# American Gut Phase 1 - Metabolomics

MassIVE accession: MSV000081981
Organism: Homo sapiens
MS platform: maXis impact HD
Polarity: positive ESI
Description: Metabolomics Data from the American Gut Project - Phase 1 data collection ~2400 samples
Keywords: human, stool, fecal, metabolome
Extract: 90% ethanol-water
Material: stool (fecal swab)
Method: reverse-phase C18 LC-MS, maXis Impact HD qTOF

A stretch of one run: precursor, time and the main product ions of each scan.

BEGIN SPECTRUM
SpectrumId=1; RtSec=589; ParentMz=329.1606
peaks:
124.0821; 9%
199.0367; 7%
257.2729; 5%
283.1282; 5%
283.1513; 10%
286.2986; 6%
310.9654; 6%
312.8035; 7%
327.2392; 6%
327.3909; 9%
329.1564; 100%
END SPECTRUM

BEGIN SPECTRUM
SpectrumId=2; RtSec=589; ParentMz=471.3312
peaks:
150.1399; 6%
188.9465; 5%
264.2265; 5%
301.8926; 7%
351.0040; 9%
425.2903; 7%
429.0519; 4%
429.3222; 4%
455.2419; 8%
468.4414; 5%
468.9719; 4%
469.2263; 7%
469.3181; 6%
471.3342; 100%
END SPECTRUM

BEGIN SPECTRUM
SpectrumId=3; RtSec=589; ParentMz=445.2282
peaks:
262.8700; 31%
337.2238; 43%
341.1886; 36%
377.1559; 21%
399.2323; 57%
400.2468; 31%
440.3290; 24%
442.3418; 24%
443.2141; 37%
443.3315; 100%
END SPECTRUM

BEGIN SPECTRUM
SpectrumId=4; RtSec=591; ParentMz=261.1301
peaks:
81.0723; 7%
110.1094; 9%
245.1537; 10%
259.1493; 7%
261.1324; 100%
END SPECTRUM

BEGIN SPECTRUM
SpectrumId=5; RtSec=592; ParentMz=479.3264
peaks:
98.9846; 31%
117.0031; 2%
117.0731; 3%
124.9397; 9%
195.1220; 3%
267.1772; 4%
276.2691; 2%
283.1743; 2%
311.1371; 18%
312.1494; 3%
314.9799; 2%
359.2195; 4%
435.3625; 7%
438.7430; 4%
462.2230; 3%
476.3107; 4%
477.2840; 3%
479.3247; 100%
END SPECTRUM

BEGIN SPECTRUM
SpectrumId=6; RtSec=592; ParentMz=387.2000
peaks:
135.1175; 7%
140.1118; 6%
162.9953; 4%
203.9503; 6%
322.3174; 4%
339.3199; 6%
341.1968; 12%
342.1969; 5%
384.2522; 6%
385.2125; 8%
385.2690; 15%
387.1996; 100%
END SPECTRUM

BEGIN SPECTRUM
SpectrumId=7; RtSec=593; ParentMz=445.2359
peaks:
87.0567; 3%
151.1176; 3%
161.0396; 4%
191.0317; 3%
229.0804; 4%
233.1155; 5%
277.9089; 3%
299.1689; 3%
341.2185; 4%
390.3432; 7%
399.2372; 18%
400.2514; 4%
404.9841; 3%
428.1915; 3%
443.2586; 3%
443.2976; 37%
443.3367; 20%
445.2388; 100%
END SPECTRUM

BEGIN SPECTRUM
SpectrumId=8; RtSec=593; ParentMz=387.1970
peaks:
80.9470; 4%
151.0220; 4%
224.0453; 7%
284.1248; 5%
341.2087; 15%
384.0812; 4%
385.2564; 17%
387.2015; 100%
END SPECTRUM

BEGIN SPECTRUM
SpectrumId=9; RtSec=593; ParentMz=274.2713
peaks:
107.9672; 7%
157.0646; 7%
174.0634; 6%
203.0817; 8%
217.0560; 6%
231.1483; 9%
233.1282; 6%
274.2745; 100%
END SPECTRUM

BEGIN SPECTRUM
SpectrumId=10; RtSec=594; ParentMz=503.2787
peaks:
98.9819; 4%
153.0585; 3%
169.0847; 5%
200.0622; 3%
226.9491; 4%
295.1982; 4%
337.0865; 4%
357.2685; 4%
385.0911; 2%
457.2892; 12%
458.2765; 4%
460.9871; 5%
501.3376; 8%
501.3943; 5%
501.5193; 5%
503.2802; 100%
END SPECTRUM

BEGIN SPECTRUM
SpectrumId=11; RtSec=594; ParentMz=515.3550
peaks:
83.0468; 6%
180.1132; 4%
208.9121; 4%
256.2642; 11%
270.2954; 6%
311.1352; 5%
331.8366; 5%
342.1924; 6%
365.1808; 5%
446.8872; 11%
453.8896; 6%
505.8782; 5%
512.3798; 6%
512.5046; 15%
513.4353; 5%
513.5045; 10%
515.3560; 100%
END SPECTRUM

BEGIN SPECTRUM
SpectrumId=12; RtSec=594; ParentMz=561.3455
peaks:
93.0667; 5%
124.0914; 11%
133.0835; 4%
157.0000; 4%
182.1595; 5%
259.1152; 5%
282.2804; 16%
308.7239; 5%
310.3070; 10%
457.2303; 4%
457.2803; 5%
458.9950; 5%
515.3184; 9%
516.3256; 5%
558.4108; 4%
558.9860; 5%
559.3781; 100%
559.5172; 32%
END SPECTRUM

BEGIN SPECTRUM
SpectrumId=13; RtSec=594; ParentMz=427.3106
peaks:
141.1716; 100%
163.1155; 74%
170.2008; 74%
196.1257; 60%
301.1329; 51%
311.0371; 89%
332.2729; 57%
336.3140; 74%
339.2376; 89%
362.9980; 46%
364.9627; 54%
381.3104; 60%
402.3534; 66%
422.9196; 51%
424.4485; 54%
425.2422; 51%
425.3283; 49%
END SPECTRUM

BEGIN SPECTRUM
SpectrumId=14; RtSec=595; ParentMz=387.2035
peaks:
80.9481; 8%
131.0069; 8%
155.1064; 7%
158.0176; 5%
249.1540; 5%
256.2636; 4%
270.0627; 6%
341.1930; 13%
385.1660; 6%
385.2532; 19%
385.2839; 25%
385.3747; 11%
387.2010; 100%
END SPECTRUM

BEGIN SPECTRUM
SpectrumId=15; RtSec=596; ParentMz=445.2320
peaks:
107.9654; 12%
197.2267; 15%
240.9436; 12%
258.9321; 11%
265.2216; 13%
278.8245; 10%
295.0859; 11%
295.1923; 13%
341.2138; 37%
399.2370; 26%
401.0419; 15%
429.2289; 16%
443.2981; 70%
443.3437; 100%
END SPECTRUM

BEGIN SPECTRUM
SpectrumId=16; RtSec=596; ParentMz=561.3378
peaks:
135.1156; 5%
264.1820; 4%
273.2555; 4%
282.2820; 22%
283.1490; 5%
309.3278; 5%
310.3085; 9%
327.3356; 6%
375.1679; 6%
494.0257; 4%
515.3217; 19%
516.9638; 4%
517.3444; 6%
545.1122; 9%
558.3585; 11%
559.3807; 100%
559.4783; 5%
559.5247; 20%
END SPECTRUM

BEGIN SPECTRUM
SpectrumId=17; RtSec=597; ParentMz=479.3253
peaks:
89.0640; 2%
98.9845; 23%
116.9953; 5%
124.9396; 6%
137.1314; 1%
189.1178; 2%
261.1887; 2%
267.1816; 2%
311.1402; 7%
312.1407; 2%
414.8990; 1%
421.2465; 2%
435.3068; 2%
435.3911; 2%
436.3873; 2%
460.4925; 2%
477.3006; 2%
479.3243; 100%
END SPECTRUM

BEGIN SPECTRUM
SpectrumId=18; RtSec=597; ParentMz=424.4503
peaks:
147.9870; 9%
192.8894; 5%
223.1170; 7%
280.0968; 7%
309.1280; 10%
363.1809; 6%
422.3339; 7%
424.4537; 100%
END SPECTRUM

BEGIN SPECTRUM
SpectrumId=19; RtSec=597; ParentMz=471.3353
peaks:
133.0846; 5%
147.1194; 5%
175.1276; 3%
196.1299; 6%
233.9157; 3%
302.9625; 3%
400.8170; 3%
421.2033; 5%
451.3763; 3%
469.2085; 3%
469.2905; 4%
469.3932; 3%
469.5455; 4%
471.3326; 100%
END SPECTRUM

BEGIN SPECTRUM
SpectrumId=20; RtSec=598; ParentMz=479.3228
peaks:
98.9852; 20%
124.9383; 7%
142.9454; 4%
177.1631; 2%
227.1930; 2%
268.1682; 2%
283.1721; 2%
311.1415; 9%
359.2230; 2%
421.1739; 2%
423.3948; 3%
435.3607; 4%
436.3716; 2%
459.2918; 3%
461.2894; 2%
477.1832; 3%
477.5239; 3%
479.3242; 100%
END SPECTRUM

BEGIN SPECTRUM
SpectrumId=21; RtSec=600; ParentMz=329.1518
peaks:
90.9768; 87%
113.9913; 26%
134.8881; 45%
149.1322; 58%
162.9128; 71%
184.2139; 39%
253.0819; 29%
266.9317; 48%
281.8981; 26%
283.1539; 79%
327.2154; 37%
327.2545; 27%
327.3806; 100%
END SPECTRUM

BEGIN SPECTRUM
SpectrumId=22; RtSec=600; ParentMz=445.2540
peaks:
131.0076; 15%
161.0775; 14%
205.1211; 19%
237.1512; 15%
301.0574; 15%
302.9772; 11%
341.1923; 19%
399.2353; 30%
443.3315; 100%
END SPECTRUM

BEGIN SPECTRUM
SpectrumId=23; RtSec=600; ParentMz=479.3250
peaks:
98.9858; 11%
124.9376; 6%
147.0812; 1%
158.9748; 2%
174.9414; 1%
218.9337; 1%
222.9768; 2%
241.2567; 2%
243.9333; 1%
311.1390; 5%
312.1359; 3%
356.9992; 2%
381.3335; 1%
418.3003; 1%
419.2010; 2%
476.3142; 2%
477.5327; 1%
479.3239; 100%
END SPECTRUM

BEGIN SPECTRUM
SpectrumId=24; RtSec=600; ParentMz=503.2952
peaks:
80.9481; 19%
89.0587; 28%
90.9791; 17%
177.1561; 26%
201.1458; 23%
214.1333; 18%
384.8419; 23%
400.2583; 16%
415.1810; 28%
437.1931; 61%
457.2779; 100%
458.2780; 43%
459.0304; 28%
487.4905; 17%
500.4779; 24%
501.1291; 28%
501.3720; 48%
501.4767; 24%
END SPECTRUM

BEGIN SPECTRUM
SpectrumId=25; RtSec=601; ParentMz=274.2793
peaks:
190.1602; 6%
272.1597; 6%
274.2761; 100%
END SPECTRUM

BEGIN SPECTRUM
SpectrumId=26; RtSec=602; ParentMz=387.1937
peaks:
80.9482; 3%
133.9841; 3%
246.1160; 3%
329.1508; 2%
341.1914; 23%
342.1938; 3%
385.1949; 4%
385.2565; 11%
387.1982; 100%
END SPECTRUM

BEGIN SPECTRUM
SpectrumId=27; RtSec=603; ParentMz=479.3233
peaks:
98.9843; 20%
124.9384; 6%
186.9919; 3%
215.0670; 2%
282.2817; 2%
283.0505; 2%
311.1376; 15%
358.2393; 2%
359.2104; 3%
435.3617; 2%
465.3684; 2%
479.3244; 100%
END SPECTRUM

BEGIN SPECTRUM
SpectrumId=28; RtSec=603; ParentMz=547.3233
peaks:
80.9459; 6%
163.1499; 7%
163.9081; 6%
189.0469; 7%
311.1366; 6%
342.9677; 7%
383.0562; 7%
453.3478; 5%
479.3240; 100%
480.3152; 8%
480.3528; 9%
481.3405; 7%
494.0160; 8%
544.3926; 7%
545.2391; 5%
545.3185; 9%
545.3658; 19%
545.4978; 7%
END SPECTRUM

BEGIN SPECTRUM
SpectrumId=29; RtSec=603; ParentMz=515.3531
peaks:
165.1313; 4%
213.1003; 6%
242.2823; 6%
283.2621; 6%
284.2348; 4%
286.9905; 8%
333.1213; 7%
356.0630; 4%
376.9487; 6%
437.3159; 7%
455.3198; 4%
470.3174; 4%
479.3129; 4%
510.5190; 5%
512.5075; 7%
513.4141; 6%
513.4962; 10%
515.3545; 100%
END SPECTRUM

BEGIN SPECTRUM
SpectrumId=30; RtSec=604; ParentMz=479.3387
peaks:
80.9452; 22%
98.9845; 100%
100.9880; 19%
106.9499; 16%
124.9328; 20%
159.1132; 19%
167.0764; 19%
190.9673; 15%
193.0913; 17%
197.1559; 20%
226.9472; 21%
242.1233; 14%
310.7815; 21%
311.1352; 62%
312.1418; 18%
359.2247; 16%
380.2764; 20%
477.2706; 15%
END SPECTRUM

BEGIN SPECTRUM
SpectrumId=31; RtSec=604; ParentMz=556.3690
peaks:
87.0416; 34%
99.1204; 26%
124.0898; 21%
133.0837; 23%
156.0146; 22%
174.1302; 20%
329.2127; 19%
355.1981; 19%
371.0941; 19%
435.3625; 30%
442.2285; 34%
445.2473; 32%
530.3306; 30%
553.3488; 100%
553.8439; 47%
554.3596; 42%
554.4171; 33%
554.4685; 49%
END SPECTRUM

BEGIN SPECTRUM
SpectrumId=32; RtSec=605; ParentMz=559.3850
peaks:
87.0372; 7%
89.0607; 10%
124.0958; 7%
140.0710; 13%
196.8761; 6%
293.2025; 5%
301.1607; 8%
431.1278; 7%
499.3011; 6%
514.3812; 7%
515.3190; 18%
536.8611; 7%
541.4398; 7%
556.3983; 8%
556.5121; 5%
557.4789; 9%
557.5148; 10%
559.3843; 100%
END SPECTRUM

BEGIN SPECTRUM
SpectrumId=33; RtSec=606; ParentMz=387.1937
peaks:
103.0372; 12%
177.1134; 17%
216.9187; 14%
218.9234; 16%
258.9596; 10%
283.1495; 17%
341.1826; 31%
342.2036; 9%
384.2816; 9%
385.2151; 20%
385.2569; 100%
END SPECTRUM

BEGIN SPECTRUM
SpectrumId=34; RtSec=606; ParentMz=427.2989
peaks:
90.9747; 71%
149.0937; 49%
161.0162; 44%
189.0097; 76%
190.8990; 44%
217.0415; 54%
239.0638; 49%
351.1751; 71%
365.2051; 44%
371.1756; 44%
407.2979; 39%
425.1859; 100%
425.3370; 78%
END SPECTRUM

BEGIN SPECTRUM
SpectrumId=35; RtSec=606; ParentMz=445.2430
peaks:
148.9891; 11%
165.0899; 5%
190.9986; 5%
221.1378; 7%
297.0737; 8%
305.2447; 6%
335.1585; 4%
399.2330; 19%
400.2346; 8%
404.2215; 5%
406.9931; 6%
443.2314; 4%
443.2594; 9%
443.3377; 26%
445.2414; 100%
END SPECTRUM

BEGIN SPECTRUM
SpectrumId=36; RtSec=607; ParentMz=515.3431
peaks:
162.1375; 42%
181.8720; 35%
193.0410; 31%
231.0731; 34%
256.2659; 33%
274.2717; 34%
283.2574; 40%
393.0245; 41%
411.2916; 27%
419.0625; 64%
449.2021; 19%
457.2693; 20%
457.3518; 22%
469.3203; 23%
470.3116; 19%
512.3572; 24%
512.5154; 100%
513.5065; 31%
END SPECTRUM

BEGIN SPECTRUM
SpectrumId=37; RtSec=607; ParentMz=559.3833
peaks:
82.9485; 7%
87.0461; 11%
125.0818; 6%
132.9879; 7%
147.0819; 7%
287.0039; 6%
326.1284; 7%
384.3941; 8%
488.9691; 8%
501.3236; 10%
511.3877; 6%
515.3239; 29%
552.7092; 6%
556.3740; 9%
557.3691; 10%
557.6164; 6%
557.8244; 8%
559.3812; 100%
END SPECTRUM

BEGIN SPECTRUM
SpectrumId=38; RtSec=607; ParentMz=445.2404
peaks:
107.9629; 6%
278.9186; 3%
285.0640; 3%
295.1828; 4%
329.1659; 4%
341.1933; 13%
379.3032; 4%
396.9161; 3%
399.2367; 7%
400.2526; 5%
426.2868; 3%
443.2957; 10%
443.3398; 24%
445.2411; 100%
END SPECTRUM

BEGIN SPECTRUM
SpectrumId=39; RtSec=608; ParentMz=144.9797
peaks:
121.9652; 100%
131.9620; 16%
144.9832; 40%
END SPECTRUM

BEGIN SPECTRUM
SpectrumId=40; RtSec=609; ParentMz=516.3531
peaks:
98.9168; 76%
211.1318; 45%
252.2634; 63%
275.2064; 92%
298.1694; 58%
336.8754; 68%
354.2702; 50%
364.8421; 100%
457.3448; 47%
469.3241; 79%
479.2861; 47%
479.3404; 84%
495.0258; 74%
513.4987; 100%
END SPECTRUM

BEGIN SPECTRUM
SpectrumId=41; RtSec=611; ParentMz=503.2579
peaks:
184.8923; 19%
264.2554; 25%
372.4385; 16%
399.2462; 29%
417.2478; 17%
428.8671; 29%
447.3208; 16%
457.2783; 100%
460.9872; 23%
465.8019; 19%
485.4519; 21%
500.3457; 17%
500.9814; 23%
501.1913; 20%
501.2679; 41%
501.3322; 54%
501.3681; 58%
501.5140; 25%
END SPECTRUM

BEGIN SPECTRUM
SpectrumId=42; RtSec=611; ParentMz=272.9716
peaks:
88.0766; 83%
208.9145; 77%
254.2525; 100%
256.2622; 67%
271.1628; 100%
271.3233; 53%
END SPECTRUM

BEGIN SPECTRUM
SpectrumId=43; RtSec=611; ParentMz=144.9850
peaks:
75.0513; 3%
121.9664; 100%
131.9617; 11%
144.9824; 46%
END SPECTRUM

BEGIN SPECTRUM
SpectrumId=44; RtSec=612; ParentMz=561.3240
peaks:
90.9764; 4%
111.0785; 3%
126.0755; 3%
226.9442; 3%
282.2774; 3%
284.2994; 4%
311.3197; 3%
366.9326; 4%
377.0035; 3%
383.8770; 3%
494.9944; 3%
495.2827; 3%
515.3182; 9%
520.9904; 3%
557.4816; 3%
559.3837; 75%
559.5193; 36%
561.3272; 100%
END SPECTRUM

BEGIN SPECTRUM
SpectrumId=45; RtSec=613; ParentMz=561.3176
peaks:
124.0878; 7%
158.9694; 5%
226.1148; 5%
228.2293; 4%
281.8780; 4%
399.2258; 4%
469.3023; 4%
473.2675; 6%
479.3171; 5%
515.3206; 10%
516.3156; 5%
552.0474; 4%
556.9359; 4%
558.1655; 5%
559.2960; 4%
559.3787; 93%
559.5223; 36%
561.3242; 100%
END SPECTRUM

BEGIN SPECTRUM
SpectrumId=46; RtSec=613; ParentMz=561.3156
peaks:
255.2128; 3%
282.2800; 8%
310.3121; 7%
395.1556; 3%
445.2893; 3%
457.2969; 3%
504.9019; 3%
515.3250; 12%
558.4025; 8%
559.3785; 100%
559.5178; 23%
559.6120; 3%
561.3237; 87%
END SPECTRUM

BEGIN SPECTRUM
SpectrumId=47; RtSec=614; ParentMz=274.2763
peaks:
210.8823; 7%
217.0835; 5%
231.2502; 6%
274.2749; 100%
END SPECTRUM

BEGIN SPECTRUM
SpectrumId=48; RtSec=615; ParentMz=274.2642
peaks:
88.0754; 70%
106.0718; 76%
106.0849; 79%
204.9857; 100%
256.2584; 67%
END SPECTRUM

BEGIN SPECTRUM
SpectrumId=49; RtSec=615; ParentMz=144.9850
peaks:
121.9665; 100%
122.9525; 5%
123.9648; 3%
131.9624; 33%
133.9585; 3%
144.9817; 29%
END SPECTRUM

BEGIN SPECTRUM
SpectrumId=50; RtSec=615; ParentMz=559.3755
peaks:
87.0497; 4%
124.0872; 4%
158.9654; 5%
159.9692; 4%
218.1095; 4%
395.2354; 4%
425.0113; 4%
461.7116; 5%
470.3186; 6%
479.3281; 5%
493.9620; 4%
506.9707; 7%
515.3170; 9%
516.3276; 5%
539.3752; 4%
556.0873; 5%
556.3806; 14%
559.3829; 100%
END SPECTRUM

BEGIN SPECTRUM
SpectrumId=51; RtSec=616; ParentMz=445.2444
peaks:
228.0347; 4%
231.2101; 4%
341.1919; 5%
357.1122; 6%
361.1411; 3%
399.2376; 14%
400.2254; 5%
443.3340; 16%
445.2424; 100%
END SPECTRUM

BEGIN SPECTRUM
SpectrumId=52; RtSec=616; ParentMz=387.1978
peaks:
80.9488; 10%
218.9412; 7%
296.1884; 6%
300.1458; 10%
303.0725; 7%
318.9867; 7%
324.3703; 8%
341.1958; 20%
343.1845; 6%
384.7124; 8%
385.2080; 7%
385.2589; 46%
387.1998; 100%
END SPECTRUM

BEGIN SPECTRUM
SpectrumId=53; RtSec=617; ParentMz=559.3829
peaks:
117.0978; 7%
137.1080; 5%
190.9060; 6%
226.9481; 6%
245.2395; 7%
277.2491; 4%
287.1550; 4%
291.2126; 5%
294.1463; 4%
399.0472; 4%
421.2438; 5%
515.1771; 5%
515.3262; 10%
516.3221; 6%
541.2774; 4%
556.6609; 4%
557.3802; 9%
559.3834; 100%
END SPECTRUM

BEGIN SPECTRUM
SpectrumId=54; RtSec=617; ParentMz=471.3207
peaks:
218.9224; 64%
228.2010; 41%
276.1585; 100%
304.8043; 59%
330.9958; 54%
334.9939; 44%
349.1755; 59%
376.9636; 74%
400.9879; 64%
403.1948; 49%
424.3208; 49%
430.0145; 85%
454.9827; 74%
468.2523; 59%
468.3011; 44%
468.9736; 62%
469.1934; 62%
END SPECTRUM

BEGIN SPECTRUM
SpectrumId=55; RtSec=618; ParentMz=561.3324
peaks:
111.1162; 4%
124.0893; 8%
209.9412; 4%
282.2792; 5%
310.3131; 10%
322.7515; 3%
338.1319; 4%
449.5523; 4%
449.7248; 4%
457.2783; 4%
465.6537; 4%
469.3244; 4%
501.0206; 4%
515.3181; 13%
559.3843; 93%
559.4667; 4%
559.5176; 29%
561.3252; 100%
END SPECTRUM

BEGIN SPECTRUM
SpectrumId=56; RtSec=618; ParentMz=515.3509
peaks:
75.0381; 5%
92.9844; 5%
148.0528; 4%
178.9537; 4%
241.1090; 4%
256.2655; 7%
262.2129; 3%
317.2161; 4%
352.7996; 4%
403.0970; 5%
421.2579; 5%
448.9888; 3%
457.0220; 4%
512.5001; 10%
513.3711; 4%
513.4291; 3%
513.5132; 9%
515.3558; 100%
END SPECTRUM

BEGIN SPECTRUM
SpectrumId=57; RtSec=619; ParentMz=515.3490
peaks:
90.9755; 4%
164.1498; 6%
186.9959; 7%
242.2851; 7%
256.2668; 11%
283.2591; 4%
433.0199; 9%
445.3172; 6%
447.0142; 7%
469.3125; 8%
470.3210; 4%
471.3282; 4%
512.3981; 4%
512.4815; 7%
512.5200; 9%
513.2436; 9%
513.5106; 8%
515.3547; 100%
END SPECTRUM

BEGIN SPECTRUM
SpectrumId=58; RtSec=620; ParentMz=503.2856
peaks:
87.0449; 6%
98.9856; 4%
196.0163; 8%
245.2347; 8%
320.8551; 5%
366.1292; 9%
379.0907; 5%
386.8754; 5%
437.1948; 5%
457.2848; 21%
459.2704; 8%
459.3550; 7%
500.3745; 7%
500.4947; 5%
501.2390; 10%
501.2830; 5%
501.3482; 16%
503.2836; 100%
END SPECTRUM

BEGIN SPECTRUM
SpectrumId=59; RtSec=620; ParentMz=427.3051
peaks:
90.9762; 9%
171.1374; 4%
203.1046; 6%
213.1251; 4%
226.0470; 4%
226.9511; 5%
236.9930; 4%
290.9391; 5%
308.9482; 4%
335.1432; 4%
359.2266; 6%
361.0083; 7%
377.1845; 5%
404.9916; 4%
408.3596; 5%
425.3583; 6%
425.4445; 4%
427.3045; 100%
END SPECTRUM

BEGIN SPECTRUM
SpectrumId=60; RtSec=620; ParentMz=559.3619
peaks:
87.0433; 47%
107.9698; 47%
199.2450; 39%
321.1395; 47%
401.1480; 43%
411.2728; 37%
458.9949; 35%
475.2899; 43%
492.5912; 37%
515.3177; 100%
520.3434; 36%
539.4061; 31%
556.3557; 31%
556.4022; 33%
556.5449; 41%
557.3066; 37%
557.3723; 47%
557.4040; 37%
END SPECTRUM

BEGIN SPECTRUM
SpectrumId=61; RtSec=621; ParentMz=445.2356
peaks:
80.9500; 3%
125.0480; 3%
138.0694; 2%
171.0415; 3%
171.1072; 3%
221.0950; 3%
310.9884; 2%
329.1597; 2%
378.9894; 4%
384.9161; 3%
399.1951; 3%
399.2346; 7%
400.2421; 5%
425.3062; 3%
432.1781; 3%
443.2743; 6%
443.3427; 15%
445.2397; 100%
END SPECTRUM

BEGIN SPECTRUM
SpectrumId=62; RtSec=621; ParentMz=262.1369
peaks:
90.9725; 43%
156.9463; 82%
161.0942; 57%
165.0656; 61%
172.9921; 57%
176.0198; 100%
203.1316; 36%
244.0692; 57%
262.1403; 100%
END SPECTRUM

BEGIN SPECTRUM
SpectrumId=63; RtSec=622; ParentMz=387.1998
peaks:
115.0099; 4%
124.0865; 4%
175.0380; 4%
295.1774; 3%
314.3357; 5%
339.3401; 4%
341.1899; 10%
367.3185; 3%
385.2077; 7%
385.2583; 21%
387.2001; 100%
END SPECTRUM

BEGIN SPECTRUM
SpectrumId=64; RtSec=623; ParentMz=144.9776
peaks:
121.9664; 100%
131.9621; 24%
END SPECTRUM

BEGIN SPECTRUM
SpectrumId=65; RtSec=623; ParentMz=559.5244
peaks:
87.0434; 15%
90.9794; 6%
107.9653; 5%
117.0927; 7%
124.0852; 6%
145.0935; 5%
149.0373; 6%
166.0661; 5%
222.9912; 8%
266.1072; 5%
372.0141; 5%
471.7248; 6%
515.3188; 10%
516.3197; 5%
554.8138; 5%
556.3751; 8%
557.3583; 9%
559.5165; 100%
END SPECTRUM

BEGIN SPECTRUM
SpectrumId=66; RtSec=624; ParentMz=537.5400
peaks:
75.0343; 6%
124.9383; 6%
133.0905; 10%
165.1726; 7%
239.0954; 7%
259.0388; 7%
262.9316; 7%
277.0473; 6%
281.3049; 17%
282.2808; 100%
283.2795; 23%
299.3080; 15%
311.2919; 11%
419.2637; 9%
479.2621; 7%
479.3245; 30%
481.3435; 8%
537.5342; 32%
END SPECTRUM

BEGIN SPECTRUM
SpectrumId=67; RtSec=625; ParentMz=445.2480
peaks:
138.9677; 3%
176.0361; 3%
189.0432; 4%
190.9039; 3%
280.9704; 4%
311.2915; 3%
341.1810; 3%
373.1470; 3%
381.2310; 3%
381.3857; 4%
387.1948; 3%
399.2323; 17%
427.7771; 6%
443.2637; 9%
443.3021; 6%
443.3345; 9%
443.4182; 4%
445.2415; 100%
END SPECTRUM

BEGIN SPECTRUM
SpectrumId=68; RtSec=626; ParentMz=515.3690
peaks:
188.9514; 46%
247.0982; 43%
274.2835; 38%
292.6978; 25%
292.9045; 35%
299.1716; 35%
388.0526; 30%
458.3357; 59%
469.3154; 100%
471.3411; 64%
473.2856; 30%
497.0034; 29%
497.3520; 52%
512.2491; 29%
512.3638; 48%
512.4978; 97%
513.3475; 37%
513.3939; 49%
END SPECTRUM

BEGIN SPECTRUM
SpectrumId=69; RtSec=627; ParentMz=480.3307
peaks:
124.9353; 100%
160.9694; 22%
208.9605; 22%
261.1434; 19%
278.0096; 36%
308.9521; 22%
311.1321; 44%
311.1606; 42%
311.2973; 24%
329.2028; 33%
343.2301; 25%
349.2031; 33%
408.8475; 38%
411.2202; 29%
417.2136; 19%
465.2179; 25%
478.2501; 48%
478.7441; 30%
END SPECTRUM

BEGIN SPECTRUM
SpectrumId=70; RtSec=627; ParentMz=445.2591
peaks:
80.9465; 26%
162.9954; 34%
173.0820; 39%
313.1728; 28%
341.1972; 47%
387.1941; 62%
399.2277; 100%
400.2284; 31%
439.0913; 30%
442.2849; 35%
443.1566; 31%
443.2578; 24%
443.3143; 91%
END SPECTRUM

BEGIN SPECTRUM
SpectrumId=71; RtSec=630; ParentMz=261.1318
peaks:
90.9775; 8%
160.1091; 8%
261.1302; 100%
END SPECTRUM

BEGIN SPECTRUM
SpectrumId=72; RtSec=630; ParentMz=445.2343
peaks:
82.9450; 5%
128.9503; 4%
140.0474; 5%
243.0664; 3%
271.1269; 4%
274.8754; 3%
296.1878; 4%
320.2942; 4%
341.1831; 4%
369.2232; 4%
399.2415; 4%
443.2895; 12%
443.3293; 21%
445.2393; 100%
END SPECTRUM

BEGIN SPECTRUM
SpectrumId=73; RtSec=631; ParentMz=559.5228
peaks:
140.0465; 1%
177.1140; 1%
196.1045; 1%
203.1215; 1%
226.9609; 1%
283.2772; 1%
323.9602; 1%
379.0035; 1%
411.2630; 1%
427.2656; 1%
457.2731; 1%
463.9984; 1%
514.9548; 1%
515.3255; 1%
556.2325; 1%
556.3955; 1%
557.3973; 1%
559.5168; 100%
END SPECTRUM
